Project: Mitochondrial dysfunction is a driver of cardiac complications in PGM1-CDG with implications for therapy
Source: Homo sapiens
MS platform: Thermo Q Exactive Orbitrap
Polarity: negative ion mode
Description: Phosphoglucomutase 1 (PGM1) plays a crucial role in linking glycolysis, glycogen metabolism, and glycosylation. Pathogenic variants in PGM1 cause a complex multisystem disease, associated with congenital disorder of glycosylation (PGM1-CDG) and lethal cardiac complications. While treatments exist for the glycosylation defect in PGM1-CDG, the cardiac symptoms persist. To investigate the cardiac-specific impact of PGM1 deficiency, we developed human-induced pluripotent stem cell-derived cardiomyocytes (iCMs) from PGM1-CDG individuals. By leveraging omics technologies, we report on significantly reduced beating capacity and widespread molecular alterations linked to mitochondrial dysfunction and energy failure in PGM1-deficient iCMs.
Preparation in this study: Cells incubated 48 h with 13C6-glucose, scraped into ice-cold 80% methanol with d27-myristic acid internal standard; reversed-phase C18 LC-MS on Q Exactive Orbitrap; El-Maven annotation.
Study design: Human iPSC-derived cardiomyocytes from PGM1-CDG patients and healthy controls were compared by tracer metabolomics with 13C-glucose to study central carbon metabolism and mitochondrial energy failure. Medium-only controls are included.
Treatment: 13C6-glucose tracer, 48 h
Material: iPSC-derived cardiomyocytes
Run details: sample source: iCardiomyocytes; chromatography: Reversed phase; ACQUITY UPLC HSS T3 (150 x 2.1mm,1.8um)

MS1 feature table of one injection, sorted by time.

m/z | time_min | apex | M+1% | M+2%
353.048 | 23.24 | 1.5e7 | 20 | 4
439.281 | 23.24 | 5.4e6 | 28 | -
687.147 | 23.24 | 5.7e5 | 44 | -
461.263 | 23.24 | 5.0e5 | - | -
566.454 | 23.25 | 2.2e6 | 35 | -
465.297 | 23.25 | 8.0e5 | - | -
226.136 | 23.25 | 7.9e5 | - | -
582.226 | 23.25 | 4.9e5 | - | -
426.133 | 23.26 | 3.9e6 | 18 | -
201.113 | 23.26 | 2.5e6 | 14 | -
469.292 | 23.26 | 1.7e6 | 30 | -
560.244 | 23.26 | 1.5e6 | 37 | -
227.142 | 23.26 | 2.0e6 | 12 | 17
580.434 | 23.26 | 9.5e5 | 39 | -
354.064 | 23.26 | 8.3e5 | - | -
439.318 | 23.26 | 7.8e5 | 30 | -
464.105 | 23.26 | 6.8e5 | - | -
388.270 | 23.26 | 5.5e5 | - | -
436.219 | 23.27 | 3.8e6 | - | -
385.270 | 23.27 | 2.5e6 | 22 | -
475.279 | 23.27 | 1.7e6 | 25 | -
497.323 | 23.27 | 6.5e5 | - | -
390.150 | 23.27 | 5.8e5 | - | -
456.316 | 23.27 | 5.4e5 | - | -
308.147 | 23.28 | 6.8e6 | 15 | -
386.254 | 23.28 | 6.4e5 | - | -
326.069 | 23.29 | 6.0e5 | - | -
130.944 | 23.30 | 1.8e7 | - | -
437.223 | 23.30 | 6.0e5 | - | -
270.243 | 23.31 | 6.0e6 | 17 | -
328.248 | 23.31 | 1.1e6 | 18 | -
322.132 | 23.31 | 1.1e6 | - | -
244.119 | 23.31 | 7.9e5 | - | -
513.319 | 23.31 | 5.2e5 | - | -
226.140 | 23.32 | 2.6e6 | - | -
282.134 | 23.32 | 1.1e6 | - | -
507.344 | 23.33 | 5.4e5 | - | -
270.134 | 23.35 | 2.6e6 | - | -
142.124 | 23.35 | 2.2e6 | 10 | -
226.139 | 23.36 | 3.1e6 | - | -
